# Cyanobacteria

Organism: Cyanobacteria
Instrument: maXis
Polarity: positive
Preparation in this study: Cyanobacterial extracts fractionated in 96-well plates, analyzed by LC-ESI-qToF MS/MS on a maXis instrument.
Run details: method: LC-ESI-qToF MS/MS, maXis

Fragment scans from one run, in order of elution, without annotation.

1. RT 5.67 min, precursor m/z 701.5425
minor (<10%): 160.0424 182.0041 183.0770 226.9545 232.1350 263.1490 301.1717 302.1964 328.8758 332.2737 362.0108 363.3829 366.3026 373.2067 380.2683 396.2643 409.1808 416.8335 469.1527 522.2556 589.2840 608.0712 637.3306 638.8203 659.1057. intermediate (10-30%): 364.2781. dominant (>30%): 362.2665 363.2711.

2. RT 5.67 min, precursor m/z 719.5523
minor (<10%): 165.1121 220.1313 226.9516 234.1711 242.9348 249.1536 302.1686 331.2426 361.1328 363.1440 380.2107 382.2824 414.2572 414.3017 415.2624 497.0286 535.4877 550.0705 621.8115 652.3069 717.3257. intermediate (10-30%): 179.1438 332.2447 364.2787 381.2777. dominant (>30%): 362.2650 363.2683 380.2751.

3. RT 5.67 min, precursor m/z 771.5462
minor (<10%): 122.0979 132.9857 200.0979 207.1123 210.1019 231.0881 240.1012 270.1134 280.1556 360.2521 365.2330 366.2340 379.2464 381.2718 392.2374 459.8147 547.8647 564.8680 670.6165. intermediate (10-30%): 199.0980 235.1692 362.2708 398.2645 399.2631. dominant (>30%): 380.2753 396.2494 397.2520 414.2626.

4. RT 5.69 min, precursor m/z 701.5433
intermediate (10-30%): 363.2683 364.2796. dominant (>30%): 362.2667.

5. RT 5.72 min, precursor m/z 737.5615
minor (<10%): 122.0582 164.0629 170.1189 197.0992 301.1968 308.2635 333.2679 364.2794 365.2906 371.1671 378.2362 382.2914 394.2693 394.3207 464.7564 495.8039 621.0017 674.9052 679.5200 682.4338. intermediate (10-30%): 362.2641 363.2662 381.2816 397.2537 399.2677. dominant (>30%): 380.2759 396.2498 398.2639.

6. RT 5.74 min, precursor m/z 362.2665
minor (<10%): 105.0663 105.0867 112.0497 123.0996 139.0717 140.0828 152.0546 158.9614 160.9702 171.1225 222.1230 222.1620 226.9513 258.1458 263.1261 275.1377 287.1138 300.9208 301.1749 319.1454 319.1953 322.0534 338.2133 342.6530 343.2441. intermediate (10-30%): 109.0676 179.1411. dominant (>30%): 362.2656.

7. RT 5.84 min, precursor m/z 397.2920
minor (<10%): 98.0309 113.0279 211.1308 219.2146 234.9277 253.1780 269.1734 271.1816 277.1795 278.1081 282.2122 283.1891 291.1490 296.2017 301.1727 311.2179 317.2189 320.9091 323.2239 354.8226 365.1338 378.2462 379.2823 381.1820 385.2418. intermediate (10-30%): 295.1901 297.2021. dominant (>30%): 397.2936.

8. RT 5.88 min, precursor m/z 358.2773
minor (<10%): 96.0943 112.1235 122.0986 125.8273 126.0551 140.1418 144.1496 154.1232 243.1903 297.1421 302.1687 355.2566. intermediate (10-30%): 105.0677 151.0721 183.1539 198.1462 220.9408 222.1626 271.1316 280.1945 292.2622 295.1680 304.9706 324.2888 329.1398. dominant (>30%): 143.1429 182.1533 279.1902.

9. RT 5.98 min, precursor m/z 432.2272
minor (<10%): 149.0195 185.0240 201.0536 202.9659 215.0584 226.9518 252.0588 276.8775 289.1516 300.9386 301.1665 305.1726 306.2026 319.2492 320.8943 335.2228 350.8856 351.8701 357.0825 363.1587 364.1498 368.1337 373.0302 381.1269 388.8787 393.3146 416.7648. dominant (>30%): 432.2269.

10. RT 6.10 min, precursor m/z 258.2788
minor (<10%): 95.8584 96.0866 105.0692 107.9689 111.1121 113.0951 129.0899 132.0372 137.0928 141.0889 143.1096 147.1151 155.1058 161.1295 166.1629 203.1217 208.1706 240.2651. intermediate (10-30%): 107.0847 133.1036 149.1299 165.1633 216.9356 256.2611. dominant (>30%): 189.1628 207.1742 256.2984 258.2788.

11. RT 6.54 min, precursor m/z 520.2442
minor (<10%): 279.1333 286.8810 297.2205 301.0863 310.1781 325.3188 338.8685 365.2019 371.1710 380.1474 389.8752 390.8504 402.8478 406.9006 429.1659 450.9247 475.8837 499.5068 500.8199 504.4967 510.0103 517.3132 517.3580 517.8521 518.2314 518.3708. dominant (>30%): 520.2414.

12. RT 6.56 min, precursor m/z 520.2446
minor (<10%): 260.1996 335.3752 433.2397 465.9590 467.3692 475.5237. dominant (>30%): 520.2439.

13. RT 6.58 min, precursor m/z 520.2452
dominant (>30%): 520.2445.

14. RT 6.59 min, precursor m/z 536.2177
minor (<10%): 150.0244 344.8634 382.9896 422.8687 445.4769 462.8622 472.1358 481.9776 486.4886. intermediate (10-30%): 490.8429. dominant (>30%): 536.2156.

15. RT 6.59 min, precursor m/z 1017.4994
minor (<10%): 523.2425 524.2484. dominant (>30%): 520.2426 521.2452 522.2412.

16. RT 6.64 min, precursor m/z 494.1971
minor (<10%): 107.0836 119.0819 136.0815 146.0605 155.0249 166.0604 172.0517 173.0915 189.1619 200.0439 201.0329 218.0580 220.9339 242.0541 288.9180 335.9994 356.1242 360.2599 406.2124 467.2468 474.1844 492.2396. intermediate (10-30%): 147.0438 164.0712 165.0053 183.0217 260.0681. dominant (>30%): 466.2356.

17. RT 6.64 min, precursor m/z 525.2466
minor (<10%): 525.2513. dominant (>30%): 522.2418 523.2455.

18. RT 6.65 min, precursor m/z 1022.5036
minor (<10%): 517.8080 520.4974 521.8604 522.1786 524.2462 625.3058 662.7390 736.8015 828.0941 845.6373 881.6183 969.1478 980.7253. intermediate (10-30%): 523.2443. dominant (>30%): 520.2427 521.2466 522.2390.

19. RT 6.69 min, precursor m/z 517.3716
minor (<10%): 158.9666 161.0916 214.1019 215.0932 247.0594 288.0794 327.8443 341.1703 357.8573 363.2616 382.0558 414.0304 416.2202 416.7848 428.1859 470.8398 472.8069 480.2231 513.0903. intermediate (10-30%): 164.0734 165.0513 432.2306 504.9895. dominant (>30%): 517.3691.

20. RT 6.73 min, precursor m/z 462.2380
minor (<10%): 99.9825 244.9621 286.0466 297.2422 334.1672 342.9230 350.8445 371.2529 383.8481 388.8163 390.8716 391.1786 397.2840 399.7872 412.2471 418.0095 418.2578 418.8237 427.2729 433.1887 434.8224 442.2872 454.1314 456.2739 459.2183 459.3463 460.2006. dominant (>30%): 462.2390.

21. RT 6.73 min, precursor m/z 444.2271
minor (<10%): 110.0575 148.0809 158.0548 183.1151 204.0507 204.0763 218.9964 251.7274 277.8158 278.8618 305.0095 328.9125 392.2106 408.2467 409.2340 410.0396 437.1704 439.2335 441.3056 442.2579. intermediate (10-30%): 410.2189. dominant (>30%): 444.2274.

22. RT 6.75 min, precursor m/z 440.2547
minor (<10%): 111.0434 124.1186 131.0670 159.0377 163.1468 165.1669 166.0894 277.9579 327.2356 354.2470 360.8946 370.0911 394.8300 399.3687 408.3117 418.7496 428.2024 438.2355. intermediate (10-30%): 149.0571 185.0343 189.1645 202.0629 204.0556 409.2383 410.2266 411.2298 440.2564. dominant (>30%): 408.2289.

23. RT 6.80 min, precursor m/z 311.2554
minor (<10%): 119.0883 135.0501 136.9185 156.1386 170.1514 182.1544 213.8631 229.0341 230.8933 231.9075 234.1467 238.2516 261.9363 264.1895 269.9171 270.9218 271.1742 279.9190 281.2616 282.2582 288.1469 288.9211 305.0644 309.1346 309.1697. intermediate (10-30%): 280.2628. dominant (>30%): 311.2543.

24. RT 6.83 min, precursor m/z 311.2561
minor (<10%): 135.1149 143.1429 214.9204 224.2133 233.9244 259.0741 260.9290 267.9294 271.9679 273.8848 281.2607 286.8881 288.9076 293.1756 297.1557 309.1266 309.2117. intermediate (10-30%): 280.2632. dominant (>30%): 311.2548.

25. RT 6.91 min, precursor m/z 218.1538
intermediate (10-30%): 103.0557 112.0057 119.0413 129.0041 132.9974 133.9908 156.0170 170.0467 183.0342 189.9100 193.0718 193.1150 195.9558 200.0362 200.2361 205.1324 206.1313 209.0562 209.1301 214.9213 216.1398. dominant (>30%): 105.0673 184.1097 200.1230.

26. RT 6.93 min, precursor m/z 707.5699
minor (<10%): 349.2912 384.2774. intermediate (10-30%): 348.2884 383.2752. dominant (>30%): 382.2736.

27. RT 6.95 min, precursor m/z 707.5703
minor (<10%): 349.2903 384.2772. intermediate (10-30%): 348.2873 383.2753. dominant (>30%): 382.2724.

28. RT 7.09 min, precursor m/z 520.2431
minor (<10%): 118.0180 217.0243 235.1256 235.2538 250.0248 263.1234 294.8618 301.1735 304.9918 338.8548 344.1954 382.2662 390.2615 402.8169 404.8607 439.1989 441.3120 444.2394 455.8291 458.8341 471.2852 474.8652 482.0496 489.7787 517.3232 517.3616 518.3214. dominant (>30%): 520.2455.

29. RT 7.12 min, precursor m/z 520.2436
minor (<10%): 114.0538 144.0850 199.8080 236.1366 268.0760 294.2159 295.1623 299.2557 311.2555 315.9714 337.1346 343.8074 348.2893 382.2643 388.2310 395.4723 401.8145 407.8236 438.0313 452.3170 453.2911 463.9809 475.8106 498.7472 507.5016 518.3328 518.3810. dominant (>30%): 520.2437.

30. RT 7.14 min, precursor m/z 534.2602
minor (<10%): 149.0243 213.0664 321.1293 382.2648 382.7524 390.0724 396.8589 405.3170 422.8569 432.2315 437.1446 437.2528 442.8306 444.8475 462.8370 474.0194 486.1380 498.2097 503.1942 504.1937 526.8596. intermediate (10-30%): 348.2985 500.1995 502.1882 504.2339 531.3902 532.3885. dominant (>30%): 534.2579.

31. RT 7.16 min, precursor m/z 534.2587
minor (<10%): 162.0583 176.0237 178.0522 198.0330 219.1348 223.1184 231.0178 234.0132 263.1333 292.8968 294.0199 304.9052 335.7006 365.1918 369.1925 420.1117 422.8698 453.1013 481.8653 482.9931 500.1936 502.1865 503.1895 503.3145 509.6615 529.7608 532.2512. dominant (>30%): 534.2589.

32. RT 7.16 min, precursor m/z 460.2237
minor (<10%): 85.9288 97.9589 127.0293 129.0268 136.0329 158.0249 206.0171 248.1058 279.1897 307.2171 347.2153 348.2805 382.8660 392.8801 414.2184 432.2322 439.1158 443.7994 458.3826 458.4210. intermediate (10-30%): 155.0255 157.0221 204.0194 416.2202. dominant (>30%): 460.2241.

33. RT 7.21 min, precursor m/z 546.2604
minor (<10%): 127.1413 181.1245 190.0854 197.0800 246.8937 316.2121 348.2935 349.2983 358.8557 382.2698 429.8720 444.2223 448.2879 458.2442 482.4020 484.2179 486.2170 499.2720 513.3157 543.3693. dominant (>30%): 546.2580.

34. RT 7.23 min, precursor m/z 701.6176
minor (<10%): 226.9503 237.3003 317.6932 347.1703 348.3766 349.1311 349.2017 350.2948 362.2646 373.2913 376.7911 377.3334 382.2723 389.3142 412.2827 419.1855 560.7603 599.7126 620.7946 656.8798 657.7574 659.1619. intermediate (10-30%): 349.2903 376.3176. dominant (>30%): 348.2876.

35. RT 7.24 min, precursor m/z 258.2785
minor (<10%): 49.8961 109.1013 126.8634 131.1106 149.1315 155.1111 176.0000 182.9886 189.1732 200.0928 207.1758 208.1826 213.1309 216.9542 221.0897 256.2220. intermediate (10-30%): 256.2696. dominant (>30%): 258.2808.

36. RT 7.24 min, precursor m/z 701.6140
minor (<10%): 170.0391 189.0445 226.9504 254.1014 279.1944 288.1004 312.2719 314.3611 350.2917 351.2922 363.3194 371.1532 377.3300 382.2748 430.8805 530.3799 548.9102 582.8051 583.2040 591.1858 599.2316 602.7886 615.7087 633.7613. intermediate (10-30%): 376.3203. dominant (>30%): 348.2874 349.2907.

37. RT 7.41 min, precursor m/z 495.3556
minor (<10%): 158.9644 174.0252 226.9565 235.1320 260.2036 288.9318 302.1659 312.8770 346.2740 364.9409 380.1682 392.3170 392.8612 393.3229 394.3182 399.8627 492.5625. dominant (>30%): 495.3553.

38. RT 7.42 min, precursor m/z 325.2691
minor (<10%): 105.0707 123.1141 133.1008 156.1389 196.1650 207.1786 211.0698 246.2378 252.2708 273.9019 285.2716 292.3521 294.3292 300.9182 323.2234. intermediate (10-30%): 189.1668 286.3082 325.2687. dominant (>30%): 294.2781 295.2793.

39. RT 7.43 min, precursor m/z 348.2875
minor (<10%): 120.0791 142.1569 210.1892 232.9097 268.1422 280.8933 282.2994 304.9891 314.9262 331.0715 338.2368 346.6784. dominant (>30%): 348.2879.

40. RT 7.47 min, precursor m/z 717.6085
minor (<10%): 349.1844 372.2666 388.2481 394.3228 396.2935 405.8075 422.8215 455.8091 483.3397 490.8598 558.7703 577.2742 578.3793 581.2418 621.7592 640.2622 640.7155 643.5752 650.9528 666.7487 715.4000. intermediate (10-30%): 262.1808 392.3160 393.3182. dominant (>30%): 348.2887 349.2921.

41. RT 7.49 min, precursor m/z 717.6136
minor (<10%): 192.1381 226.9577 242.9257 262.2096 263.1330 271.0106 271.1810 337.2373 338.3310 348.2410 348.4018 349.0309 350.2887 351.2916 352.8825 374.3074 392.3158 393.3173 396.2844 475.3770 587.2522 644.7654 663.8103 676.9612 715.3713. intermediate (10-30%): 262.1782. dominant (>30%): 348.2874 349.2885.

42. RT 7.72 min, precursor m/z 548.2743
minor (<10%): 109.0989 164.9030 193.0106 217.1384 221.1098 242.9162 289.1580 296.1445 312.2289 362.9201 398.8357 402.8484 436.0590 437.2277 449.8398 452.5244 460.2799 478.1448 502.8716 509.7908 511.8133 529.7873 544.3809 545.3654 546.2668 546.3610 546.6215. dominant (>30%): 548.2753.

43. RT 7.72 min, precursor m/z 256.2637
minor (<10%): 106.9249 109.1010 115.0721 131.1034 135.0894 151.1088 178.9187 188.9756 192.1875 206.0110 216.9302 223.1358 233.0546. dominant (>30%): 256.2633.

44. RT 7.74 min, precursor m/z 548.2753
minor (<10%): 190.9207 226.9519 262.1688 263.1235 289.9272 291.2335 299.9590 301.2116 325.2661 349.2729 395.2751 430.9131 450.2418 452.2730 456.1014 460.2578 461.1608 462.2452 467.7749 469.5372 489.2594 512.2979 528.0123 539.8452 544.0383 545.3656 546.2084. dominant (>30%): 548.2761.

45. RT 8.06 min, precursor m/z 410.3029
minor (<10%): 230.9292 278.1465 294.2324 297.8624 323.2220 333.2715 350.9065 358.8813 370.8833 371.1708 372.1493 375.7363 408.2677. dominant (>30%): 410.3016.

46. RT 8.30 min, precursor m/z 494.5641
minor (<10%): 135.0754 226.9488 238.9523 266.1695 270.3159 289.9268 290.9304 292.8891 329.2436 348.9001 398.3108 408.2468 420.8655 423.7736 423.8227 427.3309 432.9015 433.3530 465.7741 492.3489. intermediate (10-30%): 288.9251. dominant (>30%): 494.5624.

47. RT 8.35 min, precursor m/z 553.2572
minor (<10%): 99.9903 133.0821 263.1199 284.9061 294.0522 325.1112 332.8763 377.7421 380.0743 404.0038 418.8718 419.1955 419.8704 437.8398 486.8758 499.8058 512.5134 513.8795 519.3170 525.8642 533.2978 539.2111 550.3580 551.3481 551.4952 551.6214. intermediate (10-30%): 299.1973. dominant (>30%): 553.2551.

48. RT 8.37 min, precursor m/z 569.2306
minor (<10%): 151.1480 203.1472 216.9244 226.9516 235.1254 254.0944 286.3120 297.9798 329.8474 344.2504 362.8785 362.9203 363.9294 424.7661 430.9123 433.1878 435.1685 437.1778 456.5258 468.7906 505.9291 531.9518 549.5057 553.2539 567.3683. intermediate (10-30%): 158.9629 227.9511. dominant (>30%): 569.2319.

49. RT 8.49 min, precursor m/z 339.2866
minor (<10%): 151.1464 175.1435 229.0083 229.1077 272.9386 301.2093 307.1904 313.1703 319.8697 321.7091 336.8771 337.2608. intermediate (10-30%): 337.1050 337.2297. dominant (>30%): 339.2876.

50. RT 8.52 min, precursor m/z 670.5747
minor (<10%): 111.1169 131.9989 175.9080 208.0768 288.9259 304.1905 335.2314 337.0742 340.2909 350.8902 354.2311 355.3370 356.2857 357.7648 362.9333 428.2455 465.2186 486.8690 530.7661 534.8687 558.8320 582.7294 584.7539 585.7747 667.4175. intermediate (10-30%): 339.2887 355.2808. dominant (>30%): 354.2776.

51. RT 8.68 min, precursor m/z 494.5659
minor (<10%): 158.9564 210.1162 220.9298 242.2868 267.9944 320.2487 357.9022 362.9238 371.1752 375.3318 376.8951 381.2856 381.8727 397.3067 406.8488 418.8878 423.2905 424.8940 452.7867 460.9631. intermediate (10-30%): 226.9492 288.9200. dominant (>30%): 494.5638.
